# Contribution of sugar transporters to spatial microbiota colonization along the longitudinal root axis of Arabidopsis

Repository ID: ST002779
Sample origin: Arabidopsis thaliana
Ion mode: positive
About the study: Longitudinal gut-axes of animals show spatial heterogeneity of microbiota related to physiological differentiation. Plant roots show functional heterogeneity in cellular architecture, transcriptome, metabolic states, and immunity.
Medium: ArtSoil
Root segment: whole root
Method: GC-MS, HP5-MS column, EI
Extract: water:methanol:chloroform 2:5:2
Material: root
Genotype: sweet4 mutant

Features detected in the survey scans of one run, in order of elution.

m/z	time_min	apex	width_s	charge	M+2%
324.2	21.22	3.6e3	2	-	-
332.1	21.34	2.3e3	2	-	-
361.2	21.35	5.8e3	3	-	-
324.1	21.36	2.6e3	2	-	-
103.0	21.40	1.0e4	2	-	-
331.1	21.40	6.4e3	2	-	-
119.0	21.40	6.0e3	2	1	-
319.1	21.40	5.1e3	2	1	19
233.1	21.40	4.8e3	2	-	-
137.0	21.40	4.7e3	2	-	-
189.0	21.40	4.5e3	2	-	-
173.0	21.40	3.4e3	1	-	-
332.1	21.40	2.9e3	2	-	-
157.0	21.40	2.8e3	3	-	-
263.1	21.40	2.6e3	2	-	-
229.1	21.40	2.6e3	2	-	-
357.1	21.40	2.4e3	2	-	-
129.0	21.40	1.0e4	2	-	-
179.0	21.40	8.5e3	2	1	-
219.1	21.40	5.1e3	2	-	-
159.0	21.40	3.4e3	2	-	-
243.1	21.40	3.0e3	3	-	-
203.0	21.40	3.0e3	2	-	-
139.0	21.40	2.4e3	2	-	-
259.1	21.40	2.4e3	2	1	25
271.0	21.40	2.2e3	3	-	-
138.0	21.40	2.1e3	2	-	-
362.1	21.40	1.9e3	3	-	-
305.1	21.41	3.0e3	2	-	-
231.1	21.41	2.4e3	3	-	-
220.0	21.41	2.3e3	2	-	-
257.1	21.42	2.3e3	4	-	-
250.9	21.46	2.0e3	3	-	-
267.0	21.47	1.5e4	2	1	25
325.0	21.47	7.4e3	2	1	-
475.0	21.47	3.1e3	2	-	-
280.0	21.47	3.1e3	2	-	-
577.2	21.47	2.8e3	2	-	-
266.0	21.47	2.3e3	2	-	-
369.1	21.47	1.8e4	2	-	-
505.2	21.47	1.2e4	2	1	16
415.1	21.47	1.1e4	2	1	-
401.0	21.47	1.1e4	2	1	29
327.0	21.47	1.0e4	2	1	25
370.1	21.47	7.4e3	2	-	-
265.0	21.47	7.3e3	2	-	-
279.1	21.47	6.5e3	2	-	-
371.1	21.47	4.7e3	2	1	18
399.0	21.47	4.6e3	2	1	-
145.1	21.47	4.5e3	2	-	-
417.0	21.47	3.9e3	2	1	17
413.0	21.47	2.8e3	2	-	-
248.9	21.47	2.5e3	2	-	-
459.0	21.47	2.4e3	2	1	-
490.1	21.47	2.2e3	2	-	-
535.0	21.47	1.9e3	2	1	-
339.0	21.47	4.5e3	2	-	-
489.1	21.47	3.4e3	2	-	-
461.0	21.47	3.3e3	2	1	30
353.1	21.47	2.4e3	2	-	-
150.0	21.47	2.1e3	3	-	-
297.1	21.61	5.7e3	2	1	-
357.1	21.61	5.3e3	2	1	21
361.1	21.61	5.0e3	3	1	-
239.1	21.61	4.8e3	2	-	-
137.0	21.61	4.5e3	2	-	-
105.0	21.61	4.2e3	4	-	-
189.0	21.61	4.4e3	3	-	-
159.0	21.61	3.1e3	2	-	-
220.1	21.62	2.2e3	3	-	-
197.1	21.62	9.2e3	2	1	26
219.1	21.62	6.1e3	3	-	-
259.1	21.62	3.6e3	2	-	-
143.0	21.62	3.2e3	3	-	-
257.1	21.62	3.0e3	3	1	-
103.0	21.62	9.3e3	3	-	-
233.1	21.62	4.5e3	2	1	-
243.1	21.62	3.6e3	3	-	-
203.1	21.62	2.7e3	3	-	-
271.0	21.62	2.7e3	3	-	-
155.0	21.62	2.4e3	3	-	-
345.1	21.62	1.9e3	3	-	-
129.0	21.63	1.5e4	3	-	-
218.1	21.63	1.4e4	3	-	-
289.1	21.63	8.7e3	1	1	29
305.1	21.63	7.7e3	2	-	-
433.2	21.63	7.3e3	2	-	-
319.1	21.63	6.1e3	2	-	-
230.1	21.63	5.2e3	2	-	-
169.0	21.63	4.8e3	3	-	-
130.0	21.63	3.5e3	3	-	-
306.1	21.63	2.8e3	2	-	-
320.1	21.63	2.5e3	2	-	-
435.2	21.63	2.1e3	2	1	-
216.1	21.63	2.0e3	2	-	-
273.0	21.63	2.0e3	2	-	-
318.1	21.63	8.5e3	2	-	-
265.0	21.63	4.3e3	2	1	-
293.1	21.63	4.0e3	2	-	-
231.1	21.63	3.6e3	3	-	-
434.2	21.63	3.5e3	2	-	-
343.1	21.63	3.4e3	2	-	-
157.0	21.63	2.8e3	4	-	-
569.3	21.63	2.0e3	2	1	27
89.0	21.95	4.4e3	2	-	-
101.0	21.95	4.3e3	2	-	-
116.0	21.95	3.6e3	2	-	-
227.0	21.95	2.7e3	3	-	-
201.0	21.95	2.7e3	3	-	-
159.0	21.95	2.5e3	2	-	-
289.1	21.95	2.5e3	2	-	-
139.0	21.95	2.3e3	2	-	-
131.0	21.95	1.6e4	2	-	-
319.2	21.95	1.5e4	2	-	-
117.0	21.95	1.5e4	2	1	-
331.1	21.95	1.5e4	2	1	27
245.1	21.95	1.3e4	2	1	26
229.1	21.95	1.2e4	2	-	-
232.1	21.95	1.1e4	2	-	-
231.1	21.95	1.1e4	2	-	-
189.1	21.95	1.1e4	2	-	-
293.1	21.95	1.0e4	2	-	-
305.1	21.95	9.4e3	2	-	-
294.1	21.95	9.4e3	1	-	-
157.0	21.95	8.7e3	2	-	-
235.1	21.95	8.6e3	2	-	-
203.1	21.95	8.0e3	2	-	-
192.0	21.95	8.0e3	2	-	-
320.1	21.95	6.6e3	2	-	-
155.1	21.95	6.4e3	2	-	-
230.1	21.95	6.2e3	2	-	-
252.1	21.95	5.5e3	1	-	-
115.0	21.95	5.1e3	2	-	-
257.1	21.95	5.1e3	2	-	-
241.1	21.95	4.9e3	2	-	-
119.0	21.95	4.9e3	2	-	-
161.0	21.95	4.9e3	2	-	-
259.1	21.95	4.4e3	1	-	-
163.0	21.95	4.2e3	2	-	-
251.0	21.95	3.9e3	2	-	-
109.0	21.95	3.8e3	2	-	-
291.1	21.95	3.8e3	2	-	-
234.0	21.95	3.7e3	1	-	-
295.1	21.95	3.4e3	2	1	-
190.0	21.95	3.3e3	2	-	-
223.0	21.95	3.1e3	2	-	-
162.0	21.95	3.1e3	2	-	-
132.0	21.95	3.0e3	2	-	-
187.0	21.95	3.0e3	2	-	-
183.0	21.95	2.9e3	2	-	-
113.0	21.95	2.9e3	6	-	-
321.1	21.95	2.9e3	2	1	-
141.1	21.95	2.8e3	2	-	-
199.0	21.95	2.7e3	1	-	-
175.0	21.95	2.6e3	3	-	-
391.1	21.95	2.6e3	1	1	26
210.0	21.95	2.6e3	3	-	-
158.0	21.95	2.6e3	2	-	-
153.0	21.95	2.6e3	2	-	-
307.1	21.95	2.5e3	2	-	-
215.0	21.95	2.4e3	2	-	-
304.1	21.95	2.3e3	2	-	-
242.1	21.95	2.2e3	1	-	-
236.1	21.95	6.9e3	2	-	-
143.0	21.95	6.5e3	2	1	-
233.1	21.95	4.9e3	2	-	-
237.1	21.95	4.8e3	2	-	-
317.1	21.95	3.3e3	2	-	-
145.0	21.95	3.3e3	2	-	-
345.1	21.95	3.2e3	2	-	-
301.1	21.95	2.6e3	2	1	-
346.0	21.95	2.6e3	2	-	-
181.0	21.95	2.4e3	2	-	-
230.1	21.99	8.0e3	2	-	-
305.1	21.99	8.4e3	2	-	-
433.2	21.99	8.0e3	2	1	28
318.1	21.99	7.1e3	2	-	-
265.0	21.99	5.6e3	2	-	-
293.1	21.99	4.5e3	2	-	-
306.1	21.99	3.8e3	2	-	-
307.1	22.00	2.1e3	2	-	-
523.3	22.00	2.2e3	2	1	-
344.1	22.00	2.2e3	2	-	-
354.2	22.15	1.4e4	2	-	-
450.2	22.15	3.5e3	2	1	28
145.1	22.15	4.1e3	2	-	-
329.0	22.15	3.5e3	3	-	-
340.0	22.15	2.2e3	2	-	-
267.0	22.15	1.4e4	2	1	26
327.0	22.15	1.1e4	3	1	-
401.0	22.15	9.6e3	2	-	-
325.0	22.15	6.7e3	2	1	-
402.0	22.15	4.4e3	2	-	-
206.1	22.15	4.3e3	3	-	-
403.0	22.15	3.6e3	2	1	-
417.0	22.15	3.4e3	2	1	21
461.0	22.15	3.3e3	2	1	-
235.0	22.15	2.8e3	2	-	-
413.0	22.15	2.5e3	2	-	-
266.0	22.15	2.5e3	2	-	-
